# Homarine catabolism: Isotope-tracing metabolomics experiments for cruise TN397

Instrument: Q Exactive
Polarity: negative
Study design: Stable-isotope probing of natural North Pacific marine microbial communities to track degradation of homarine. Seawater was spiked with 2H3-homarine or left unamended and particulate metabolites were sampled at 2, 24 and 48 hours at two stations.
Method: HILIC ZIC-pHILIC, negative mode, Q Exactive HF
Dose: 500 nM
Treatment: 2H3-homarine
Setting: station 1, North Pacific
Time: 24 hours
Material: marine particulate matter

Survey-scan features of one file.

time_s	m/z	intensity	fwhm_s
462	213.0880	6.0e4	6
464	61.0270	1.1e5	13
464	165.0187	5.8e4	6
464	215.0096	5.1e4	8
465	61.0024	1.8e5	5
467	176.9041	1.1e5	10
468	208.1102	2.2e5	12
468	218.8960	6.9e4	10
470	305.6795	6.2e4	7
472	301.6836	7.5e4	22
473	171.0670	5.6e5	6
473	90.0087	4.6e5	4
473	175.0619	4.3e5	5
473	144.0559	2.9e5	15
473	189.0777	2.4e5	5
473	116.0244	2.3e5	4
473	202.0732	2.3e5	5
473	102.0550	2.1e5	527
473	216.0889	1.9e5	11
473	174.0780	1.7e5	5
473	165.0776	1.3e5	15
473	164.0458	1.3e5	23
473	84.0273	1.0e5	17
473	158.0716	9.8e4	13
473	156.0559	9.1e4	5
473	208.6121	7.8e4	9
473	264.7368	7.7e4	9
473	157.0115	6.7e4	5
474	115.0754	2.9e5	164
474	184.8224	1.6e5	23
474	95.9750	5.6e4	12
475	61.1153	3.2e5	41
475	61.0360	1.6e5	27
476	178.8436	2.4e5	43
476	61.0272	1.0e5	11
476	174.9061	9.0e4	18
476	213.0888	8.8e4	14
477	76.9869	3.8e5	13
477	290.0072	1.3e5	18
477	76.0029	1.2e5	45
477	91.0389	6.8e4	26
478	125.0347	2.0e5	10
478	104.0244	1.2e5	10
478	94.9127	9.1e4	31
478	123.0190	8.9e4	14
478	240.9920	7.8e4	9
478	191.0933	7.8e4	11
478	284.2678	7.0e4	11
478	169.0511	6.7e4	9
479	133.0510	5.4e5	9
479	147.0668	4.4e5	16
479	157.0513	4.2e5	8
479	186.0780	2.9e5	16
479	138.0665	2.2e5	6
479	172.0623	2.2e5	8
479	177.0776	2.2e5	8
479	160.0621	1.9e5	11
479	198.0782	1.7e5	12
479	158.0466	1.2e5	6
479	292.0050	9.8e4	47
479	151.0618	8.6e4	5
479	101.0233	8.0e4	32
479	164.0823	7.3e4	7
480	301.8888	1.6e5	8
480	200.0938	1.6e5	12
480	173.0462	9.1e4	7
480	98.0349	9.0e4	22
480	226.9401	6.7e4	6
480	85.0397	6.1e4	19
480	176.0572	5.4e4	10
481	178.0716	3.3e5	15
481	99.0189	2.7e5	82
481	160.8423	1.4e5	23
481	197.9955	1.1e5	13
481	80.9291	1.1e5	37
481	61.0368	1.0e5	12
481	162.8403	9.6e4	36
481	218.8960	8.1e4	17
481	88.9869	7.6e4	36
481	177.8690	5.3e4	11
482	121.0397	2.0e5	16
482	80.9547	9.3e4	9
483	116.0707	2.5e5	12
483	199.1701	6.6e4	5
484	277.9224	1.2e5	13
484	222.7646	7.4e4	10
484	180.8265	2.1e5	38
484	195.9974	1.3e5	13
484	255.8817	6.6e4	7
484	77.9684	5.6e4	5
485	182.8244	3.3e5	27
485	215.1000	1.0e5	15
485	176.9042	8.2e4	12
485	78.9657	7.7e4	35
486	61.0019	2.3e5	7
486	78.9047	1.0e5	29
487	80.8773	2.6e5	6
487	78.8808	2.1e5	10
487	79.0290	6.2e4	35
488	80.9535	1.8e5	9
488	84.0192	1.6e5	4
488	78.9542	1.4e5	24
488	187.0620	1.3e5	19
488	137.0460	1.3e5	9
488	201.0779	1.0e5	18
488	179.0569	8.8e4	8
488	139.0157	7.0e4	32
488	99.0553	6.6e4	8
489	148.0508	5.9e5	7
489	118.0401	5.9e5	4
489	130.0401	5.3e5	6
489	157.0513	5.1e5	6
489	122.0349	4.6e5	5
489	90.0087	4.3e5	4
489	147.0668	4.3e5	6
489	159.0669	4.1e5	7
489	150.0665	3.8e5	8
489	171.0671	3.7e5	7
489	175.0619	3.7e5	8
489	186.0780	2.7e5	7
489	173.0827	2.7e5	7
489	108.0557	2.6e5	9
489	162.0666	2.6e5	8
489	146.0715	2.6e5	6
489	135.0667	2.5e5	6
489	134.0715	2.5e5	6
489	172.0622	2.4e5	6
489	177.0777	2.3e5	7
489	116.0244	2.2e5	6
489	160.0622	2.1e5	6
489	184.0623	2.0e5	5
489	172.9573	2.0e5	6
489	200.0938	1.8e5	8
489	202.0732	1.7e5	10
489	174.0780	1.6e5	5
489	198.0782	1.6e5	6
489	158.0465	1.5e5	8
489	146.0352	1.5e5	28
489	119.0241	1.5e5	8
489	74.9927	1.5e5	65
489	94.0398	1.4e5	12
489	151.0617	1.3e5	16
489	161.0462	1.3e5	16
489	104.0244	1.2e5	10
489	112.0395	1.2e5	8
489	185.0827	1.2e5	9
489	162.0778	1.2e5	8
489	94.0036	1.1e5	9
489	213.0892	1.1e5	6
489	178.0616	1.1e5	14
489	240.9919	1.0e5	13
489	216.0889	9.8e4	19
489	127.0503	8.7e4	55
489	126.0300	6.1e4	6
490	93.0083	3.4e5	17
490	149.0461	2.4e5	4
490	135.0555	1.5e5	8
490	135.0302	1.1e5	6
490	95.0604	9.3e4	30
490	139.0505	9.2e4	6
490	284.2680	7.4e4	7
490	301.6835	7.3e4	25
490	171.1384	6.3e4	27
490	117.0448	5.7e4	33
491	155.0012	1.6e5	15
491	267.0739	1.3e5	20
491	123.0190	9.4e4	8
491	117.0911	9.1e4	21
491	87.0188	7.3e4	42
492	61.9982	1.8e5	57
492	100.9845	1.1e5	126
492	303.8868	1.1e5	33
492	115.0390	8.9e4	50
493	80.9023	8.2e4	14
493	303.6816	8.2e4	21
493	138.0188	7.6e4	44
493	77.9684	5.9e4	9
494	180.8416	2.6e5	44
494	262.7389	1.1e5	16
494	264.7368	9.6e4	18
494	95.9750	9.5e4	41
494	208.1101	8.9e4	18
494	330.8619	7.7e4	35
495	96.9106	9.6e4	34
495	158.8444	9.0e4	7
496	214.0808	1.3e5	10
497	115.0292	7.1e4	33
497	122.0350	4.2e5	23
497	203.0934	8.8e4	6
497	142.0401	8.4e4	7
497	117.0193	7.7e4	19
497	150.0301	7.6e4	15
497	188.0574	6.6e4	5
499	101.0597	2.0e5	100
499	84.0273	1.1e5	18
499	210.0783	8.5e4	34
499	80.9296	5.7e4	6
499	226.9362	5.1e4	20
500	96.9763	4.2e5	90
500	135.0303	1.0e5	9
